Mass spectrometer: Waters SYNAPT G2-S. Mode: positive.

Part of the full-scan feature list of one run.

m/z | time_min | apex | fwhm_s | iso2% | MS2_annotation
136.062 | 8.61 | 1.6e5 | 12 | - |
186.087 | 8.61 | 1.5e5 | 14 | - |
148.097 | 8.61 | 5.8e4 | 17 | - |
402.125 | 8.61 | 3.7e4 | 17 | - |
144.065 | 8.61 | 1.9e4 | 12 | - |
496.338 | 8.61 | 1.7e4 | 33 | - |
213.086 | 8.61 | 1.5e4 | 30 | - |
276.144 | 8.61 | 1.4e4 | 17 | - |
258.133 | 8.61 | 8.3e3 | 17 | - |
111.055 | 8.61 | 8.2e3 | 12 | - |
273.018 | 8.61 | 8.0e3 | 46 | - |
110.071 | 8.69 | 7.1e4 | 21 | - |
156.077 | 8.69 | 3.3e4 | 17 | - |
617.359 | 8.69 | 2.3e4 | 17 | - |
183.076 | 8.69 | 1.5e4 | 17 | - |
227.103 | 8.69 | 1.5e4 | 14 | - |
407.227 | 8.69 | 1.4e4 | 14 | - |
209.092 | 8.69 | 1.2e4 | 17 | - |
797.417 | 8.69 | 8.8e3 | 17 | - |
184.073 | 8.69 | 8.5e3 | 21 | - |
248.149 | 8.75 | 3.3e6 | 14 | 1 |
323.038 | 8.75 | 4.1e5 | 14 | - |
189.076 | 8.75 | 1.4e5 | 17 | - |
192.123 | 8.75 | 8.6e4 | 26 | - |
348.169 | 8.75 | 3.4e4 | 17 | - |
379.120 | 8.75 | 3.4e4 | 17 | - |
203.053 | 8.75 | 3.2e4 | 17 | - |
103.039 | 8.75 | 2.7e4 | 17 | - |
145.050 | 8.75 | 2.2e4 | 17 | - |
395.093 | 8.75 | 2.0e4 | 17 | - |
212.104 | 8.75 | 1.6e4 | 21 | - |
144.102 | 8.75 | 1.2e4 | 17 | - |
158.092 | 8.75 | 1.2e4 | 17 | - |
220.118 | 8.75 | 8.2e3 | 16 | - |
162.112 | 8.84 | 2.5e4 | 16 | - |
307.043 | 8.84 | 2.2e4 | 16 | - |
201.087 | 8.84 | 2.1e4 | 16 | - |
430.301 | 8.84 | 1.1e4 | 12 | - |
218.138 | 8.84 | 9.9e3 | 12 | - |
534.294 | 8.84 | 9.4e3 | 16 | - |
380.094 | 8.90 | 3.0e5 | 12 | 8 |
216.098 | 8.90 | 2.7e5 | 21 | - |
204.134 | 8.90 | 2.6e5 | 17 | - |
364.121 | 8.90 | 1.9e5 | 12 | - | C12H23NNaO10+
757.407 | 8.90 | 4.9e4 | 30 | - |
202.069 | 8.90 | 4.7e4 | 17 | - |
186.087 | 8.90 | 4.3e4 | 17 | - |
143.031 | 8.90 | 2.1e4 | 26 | - |
157.097 | 8.90 | 1.9e4 | 17 | - |
375.223 | 8.90 | 1.7e4 | 26 | - |
158.129 | 8.90 | 1.7e4 | 17 | - |
649.333 | 8.90 | 1.1e4 | 12 | - |
342.139 | 8.90 | 1.1e4 | 16 | - |
516.312 | 8.96 | 6.9e4 | 12 | - |
280.159 | 8.96 | 3.2e4 | 12 | - |
324.148 | 8.96 | 1.3e4 | 12 | - |
186.106 | 9.04 | 2.3e6 | 17 | 3 |
230.096 | 9.04 | 1.1e6 | 14 | 4 | C9H16N3O2S+
497.138 | 9.04 | 4.7e5 | 14 | 14 |
457.168 | 9.04 | 4.1e5 | 17 | - |
127.033 | 9.04 | 3.7e5 | 17 | 3 |
268.052 | 9.04 | 3.3e5 | 21 | - |
481.165 | 9.04 | 2.4e5 | 14 | 9 |
495.123 | 9.04 | 1.7e5 | 17 | - |
252.078 | 9.04 | 8.6e4 | 21 | - |
479.149 | 9.04 | 7.2e4 | 17 | - |
184.090 | 9.04 | 6.3e4 | 26 | - |
164.989 | 9.04 | 5.0e4 | 21 | - |
310.115 | 9.04 | 3.4e4 | 14 | - |
270.049 | 9.04 | 3.3e4 | 17 | - |
244.112 | 9.04 | 3.3e4 | 14 | - |
326.110 | 9.04 | 2.9e4 | 26 | - |
398.094 | 9.04 | 2.9e4 | 14 | - |
200.122 | 9.04 | 1.6e4 | 14 | - |
436.050 | 9.04 | 1.5e4 | 17 | - |
354.105 | 9.04 | 1.4e4 | 26 | - |
413.178 | 9.04 | 1.0e4 | 14 | - |
176.128 | 9.10 | 1.9e5 | 17 | - |
229.087 | 9.10 | 1.2e4 | 17 | - |
117.055 | 9.10 | 1.2e4 | 17 | - |
297.144 | 9.10 | 8.1e3 | 21 | - |
392.060 | 9.10 | 8.0e3 | 17 | - |
245.161 | 9.19 | 4.3e4 | 17 | - |
160.097 | 9.25 | 2.0e5 | 17 | - |
357.249 | 9.25 | 3.4e4 | 51 | - |
100.076 | 9.25 | 2.8e4 | 17 | - |
241.154 | 9.25 | 2.1e4 | 63 | - |
758.219 | 9.25 | 1.3e4 | 30 | 66 |
417.244 | 9.33 | 2.4e5 | 12 | - | C17H33N6O6+
832.238 | 9.33 | 1.2e4 | 30 | 67 |
684.201 | 9.33 | 8.4e3 | 47 | 48 |
143.082 | 9.39 | 1.9e4 | 12 | - |
283.062 | 9.39 | 8.3e3 | 26 | - |
203.139 | 9.45 | 5.4e5 | 26 | - |
261.144 | 9.45 | 3.0e4 | 16 | - |
144.066 | 9.45 | 1.7e4 | 30 | - |
510.193 | 9.45 | 1.6e4 | 16 | - |
100.039 | 9.45 | 1.1e4 | 12 | - |
363.986 | 9.54 | 6.5e5 | 14 | 16 |
243.944 | 9.54 | 1.6e5 | 14 | - |
270.064 | 9.54 | 1.2e5 | 17 | - | C8H16NO7S+
252.053 | 9.54 | 9.7e4 | 17 | - |
308.019 | 9.54 | 7.3e4 | 14 | - |
290.009 | 9.54 | 6.6e4 | 14 | - |
126.022 | 9.54 | 6.1e4 | 17 | - |
245.942 | 9.54 | 2.5e4 | 14 | - |
204.032 | 9.54 | 2.2e4 | 12 | - |
192.033 | 9.54 | 1.1e4 | 12 | - |
138.022 | 9.54 | 1.0e4 | 12 | - |
348.012 | 9.54 | 9.7e3 | 12 | - |
201.934 | 9.54 | 8.6e3 | 17 | - |
469.095 | 9.60 | 3.9e5 | 12 | 9 |
137.046 | 9.60 | 1.2e4 | 26 | - |
156.042 | 9.60 | 8.2e3 | 26 | - |
195.977 | 9.68 | 6.5e4 | 14 | - |
507.051 | 9.68 | 4.8e4 | 21 | - |
165.967 | 9.82 | 1.4e5 | 16 | - |
263.943 | 9.82 | 2.3e4 | 12 | - |
361.919 | 9.82 | 2.0e4 | 12 | - |
401.854 | 9.82 | 1.6e4 | 12 | - |
499.831 | 9.82 | 1.1e4 | 12 | - |
557.874 | 9.82 | 9.3e3 | 12 | - |
597.807 | 9.82 | 8.6e3 | 12 | - |
695.786 | 9.82 | 8.6e3 | 12 | - |
162.112 | 9.89 | 2.9e5 | 12 | - |
200.068 | 9.89 | 5.4e4 | 12 | - |
103.039 | 9.89 | 2.3e4 | 12 | - |
140.995 | 9.89 | 8.4e3 | 12 | - |
176.875 | 9.95 | 1.2e6 | 30 | 19 |
136.940 | 9.95 | 1.3e5 | 16 | - |
234.917 | 9.95 | 8.2e4 | 16 | - |
332.893 | 9.95 | 8.2e4 | 16 | - |
372.828 | 9.95 | 5.0e4 | 16 | - |
528.846 | 9.95 | 3.2e4 | 25 | - |
470.804 | 9.95 | 3.0e4 | 16 | - |
666.758 | 9.95 | 2.9e4 | 12 | - |
804.669 | 9.95 | 2.4e4 | 16 | - |
334.891 | 9.95 | 2.3e4 | 12 | - |
412.763 | 9.95 | 2.3e4 | 21 | - |
806.667 | 9.95 | 1.8e4 | 12 | - |
764.736 | 9.95 | 1.8e4 | 16 | 68 |
668.757 | 9.95 | 1.8e4 | 12 | - |
608.715 | 9.95 | 1.8e4 | 16 | 60 |
374.826 | 9.95 | 1.8e4 | 16 | - |
510.739 | 9.95 | 1.6e4 | 16 | - |
138.938 | 9.95 | 1.6e4 | 16 | - |
236.915 | 9.95 | 1.6e4 | 12 | - |
330.818 | 9.95 | 1.5e4 | 21 | - |
290.883 | 9.95 | 1.4e4 | 12 | - |
706.692 | 9.95 | 1.4e4 | 16 | - |
472.803 | 9.95 | 1.4e4 | 12 | - |
570.779 | 9.95 | 1.3e4 | 12 | - |
180.872 | 9.95 | 1.3e4 | 35 | - |
132.077 | 9.95 | 1.3e4 | 12 | - |
762.659 | 9.95 | 1.1e4 | 16 | - |
526.770 | 9.95 | 1.1e4 | 16 | - |
566.705 | 9.95 | 1.0e4 | 21 | - |
428.794 | 9.95 | 1.0e4 | 16 | - |
414.761 | 9.95 | 9.3e3 | 21 | - |
764.659 | 9.95 | 8.7e3 | 16 | - |
512.737 | 9.95 | 8.7e3 | 16 | - |
748.624 | 9.95 | 8.3e3 | 16 | - |
314.787 | 10.03 | 2.5e4 | 35 | - |
370.753 | 10.03 | 1.3e4 | 35 | - |
452.698 | 10.03 | 1.1e4 | 38 | - |
468.729 | 10.03 | 9.5e3 | 26 | - |
316.785 | 10.03 | 9.2e3 | 35 | - |
550.674 | 10.03 | 8.1e3 | 26 | - |
333.086 | 10.09 | 4.9e4 | 12 | - |
350.014 | 10.09 | 9.5e3 | 12 | - |
190.144 | 10.17 | 1.3e4 | 17 | - |
189.123 | 10.17 | 9.4e3 | 25 | - |
304.175 | 10.23 | 2.7e5 | 12 | - |
745.417 | 10.32 | 1.2e5 | 16 | - |
236.080 | 10.32 | 1.1e5 | 12 | - |
178.108 | 10.32 | 1.4e4 | 21 | - |
136.062 | 10.38 | 1.3e5 | 17 | - |
250.074 | 10.38 | 8.6e4 | 12 | - |
422.104 | 10.38 | 7.9e4 | 17 | - |
130.050 | 10.38 | 5.7e4 | 17 | - |
386.130 | 10.38 | 5.7e4 | 12 | - |
461.039 | 10.38 | 3.9e4 | 12 | - |
484.106 | 10.38 | 1.2e4 | 30 | - |
357.248 | 10.38 | 7.7e3 | 38 | - |
334.185 | 10.44 | 7.2e5 | 16 | - |
588.188 | 10.44 | 1.5e5 | 16 | 12 |
229.154 | 10.44 | 8.2e4 | 16 | - |
359.203 | 10.44 | 8.0e4 | 12 | - |
459.146 | 10.44 | 1.1e4 | 21 | - |
215.103 | 10.52 | 1.1e5 | 14 | - |
110.071 | 10.52 | 7.9e4 | 30 | - |
296.065 | 10.52 | 2.5e4 | 17 | - |
244.075 | 10.52 | 1.1e4 | 14 | - |
146.118 | 10.58 | 1.7e5 | 12 | - |
332.170 | 10.58 | 1.4e5 | 17 | - |
156.077 | 10.58 | 3.9e4 | 22 | - | C6H9N3O2 [M+H]+
104.107 | 10.58 | 3.0e4 | 17 | - |
347.085 | 10.58 | 2.0e4 | 14 | - |
258.110 | 10.58 | 1.8e4 | 17 | - |
203.139 | 10.58 | 8.8e3 | 17 | - |
